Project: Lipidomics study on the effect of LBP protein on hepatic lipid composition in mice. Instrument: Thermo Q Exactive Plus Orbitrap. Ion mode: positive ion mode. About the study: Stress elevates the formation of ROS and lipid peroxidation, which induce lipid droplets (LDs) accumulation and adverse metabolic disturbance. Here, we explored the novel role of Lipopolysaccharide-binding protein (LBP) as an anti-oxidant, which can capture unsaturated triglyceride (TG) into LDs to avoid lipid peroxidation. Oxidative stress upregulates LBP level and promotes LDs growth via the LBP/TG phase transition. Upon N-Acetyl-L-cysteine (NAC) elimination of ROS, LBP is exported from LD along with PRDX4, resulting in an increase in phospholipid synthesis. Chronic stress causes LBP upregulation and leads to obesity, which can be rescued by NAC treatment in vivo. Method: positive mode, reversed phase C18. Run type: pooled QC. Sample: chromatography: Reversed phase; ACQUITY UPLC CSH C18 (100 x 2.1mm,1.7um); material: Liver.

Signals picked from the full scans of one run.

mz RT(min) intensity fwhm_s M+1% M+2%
619.6021 17.72 5.9e6 5 54 -
1133.0407 17.72 4.5e6 6 94 32
1000.9249 17.72 3.7e6 7 92 32
1185.0705 17.72 2.7e6 7 84 39
591.5704 17.72 1.9e6 5 - -
645.6173 17.72 1.4e6 6 - -
1211.0854 17.72 1.3e6 7 68 -
927.8700 17.72 9.5e5 5 - -
1167.0481 17.72 8.8e5 7 71 -
1002.9782 17.72 8.7e5 6 71 -
593.5862 17.74 8.3e6 5 45 -
565.5540 17.74 2.1e6 6 - -
647.6320 17.74 1.1e6 5 - -
876.8415 17.74 9.2e5 8 - -
848.8402 17.76 1.5e6 6 54 -
1014.9405 17.79 7.1e6 7 72 45
1040.9564 17.79 2.6e6 9 77 -
996.9309 17.79 1.7e6 10 80 -
1022.9455 17.79 1.1e6 7 52 -
1348.2423 17.79 9.7e5 14 65 -
1061.0197 17.79 8.6e5 6 88 -
926.8129 17.80 1.6e7 45 - -
870.7537 17.80 1.5e7 31 - -
950.8139 17.80 8.0e6 22 63 -
948.7996 17.80 8.0e6 29 70 -
822.7524 17.80 7.5e6 30 47 -
946.7857 17.80 7.0e6 30 - -
894.7530 17.80 6.5e6 22 - -
844.7375 17.80 6.3e6 5 62 -
820.7371 17.80 6.1e6 30 60 -
862.8573 17.80 5.6e6 9 56 -
944.8548 17.80 4.6e6 4 - -
862.7849 17.80 4.3e6 23 52 -
868.7388 17.80 4.1e6 5 68 -
890.8149 17.80 3.9e6 32 68 -
864.8001 17.80 2.8e6 169 48 -
916.8312 17.80 2.5e6 30 67 -
904.7502 17.80 2.5e6 10 - -
905.7557 17.80 2.5e6 5 76 -
860.7696 17.80 2.4e6 18 65 -
